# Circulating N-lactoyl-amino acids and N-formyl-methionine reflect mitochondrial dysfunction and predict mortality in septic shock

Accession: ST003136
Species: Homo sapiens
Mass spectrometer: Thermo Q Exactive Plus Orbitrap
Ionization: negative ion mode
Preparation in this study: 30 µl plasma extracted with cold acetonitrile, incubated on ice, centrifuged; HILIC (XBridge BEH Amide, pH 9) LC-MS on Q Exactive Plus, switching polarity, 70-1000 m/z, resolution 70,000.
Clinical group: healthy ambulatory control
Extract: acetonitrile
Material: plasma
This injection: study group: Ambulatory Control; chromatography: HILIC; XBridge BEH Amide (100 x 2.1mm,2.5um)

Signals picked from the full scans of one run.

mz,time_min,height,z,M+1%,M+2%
499.292,2.63,6.6e4,-,-,-
219.050,2.63,5.7e4,-,-,-
115.945,2.63,5.2e4,-,-,-
158.046,2.63,5.2e4,-,-,-
281.052,2.63,5.0e4,-,-,-
470.289,2.63,4.2e4,-,-,-
274.976,2.63,3.9e4,-,-,-
154.051,2.63,3.5e4,-,-,-
99.926,2.63,2.7e4,-,-,-
497.276,2.63,2.7e4,-,-,-
135.030,2.63,2.4e4,-,-,-
113.025,2.65,4.8e5,-,-,-
219.038,2.65,4.1e5,-,-,-
118.041,2.65,3.2e5,-,-,-
215.015,2.65,2.1e5,-,-,-
198.065,2.65,1.5e5,-,-,-
136.052,2.65,1.5e5,-,-,-
221.035,2.65,1.4e5,-,-,-
190.994,2.65,1.3e5,-,-,-
92.023,2.65,1.2e5,-,-,-
367.104,2.65,1.1e5,1,21,-
149.046,2.65,9.7e4,-,-,-
194.004,2.65,9.1e4,-,-,-
122.025,2.65,7.3e4,-,-,-
154.062,2.65,7.1e4,-,-,-
183.061,2.65,6.9e4,-,-,-
214.145,2.65,6.0e4,-,-,-
276.994,2.65,5.8e4,-,-,-
233.045,2.65,5.5e4,-,-,-
114.056,2.65,5.3e4,-,-,-
105.019,2.65,4.8e4,-,-,-
151.993,2.65,4.6e4,-,-,-
234.048,2.65,3.2e4,-,-,-
223.098,2.65,2.9e4,-,-,-
206.968,2.65,2.9e4,-,-,-
214.955,2.65,2.7e4,-,-,-
220.046,2.65,2.4e4,-,-,-
213.017,2.68,6.3e5,-,-,-
173.082,2.68,7.0e4,-,-,-
148.983,2.68,6.9e4,-,-,-
228.028,2.68,5.7e4,-,-,-
89.043,2.68,5.6e4,-,-,-
99.046,2.68,4.6e4,-,-,-
265.057,2.68,3.3e4,-,-,-
118.927,2.68,2.9e4,-,-,-
197.032,2.70,1.9e5,-,-,-
90.017,2.70,1.2e5,-,-,-
90.016,2.70,1.1e5,-,-,-
74.024,2.70,6.2e4,-,-,-
196.977,2.70,4.4e4,-,-,-
278.993,2.70,4.3e4,-,-,-
230.987,2.70,3.0e4,-,-,-
271.077,2.70,2.9e4,-,-,-
268.067,2.70,2.9e4,-,-,-
511.302,2.70,2.8e4,-,-,-
260.064,2.72,2.4e5,1,10,-
86.970,2.72,1.4e5,-,-,-
86.982,2.72,8.8e4,-,-,-
166.027,2.72,6.2e4,-,-,-
209.068,2.72,3.2e4,-,-,-
245.232,2.72,2.4e4,-,-,-
140.047,2.74,6.3e4,-,-,-
215.991,2.74,4.5e4,-,-,-
198.010,2.74,2.7e4,-,-,-
142.051,2.76,2.2e5,1,10,-
87.006,2.76,1.5e5,-,-,-
165.092,2.76,9.3e4,-,-,-
570.342,2.76,8.3e4,1,32,-
117.051,2.76,6.7e4,-,-,-
194.046,2.76,5.7e4,-,-,-
212.981,2.76,4.5e4,-,-,-
237.062,2.76,3.2e4,-,-,-
117.049,2.76,2.7e4,-,-,-
110.000,2.76,2.6e4,-,-,-
339.002,2.76,2.6e4,-,-,-
200.017,2.78,5.3e5,1,5,-
293.055,2.78,4.9e5,1,13,30
257.078,2.78,3.6e5,1,10,-
269.151,2.78,1.6e5,1,14,-
167.066,2.78,1.5e5,-,-,-
125.036,2.78,1.1e5,-,-,-
218.989,2.78,7.9e4,-,-,-
117.013,2.78,3.7e4,-,-,-
171.987,2.78,3.4e4,-,-,-
210.089,2.78,3.3e4,-,-,-
337.005,2.78,2.6e4,-,-,-
345.094,2.78,2.6e4,-,-,-
506.266,2.78,2.4e4,-,-,-
197.007,2.80,3.6e5,-,-,-
169.012,2.80,2.9e5,1,6,-
320.074,2.80,2.2e5,-,-,-
127.001,2.80,2.2e5,-,-,-
172.022,2.80,2.0e5,-,-,-
227.087,2.80,1.7e5,-,-,-
221.067,2.80,1.3e5,-,-,-
221.999,2.80,1.1e5,-,-,-
203.043,2.80,7.8e4,-,-,-
197.022,2.80,5.5e4,-,-,-
349.243,2.80,4.2e4,-,-,-
104.026,2.80,4.0e4,-,-,-
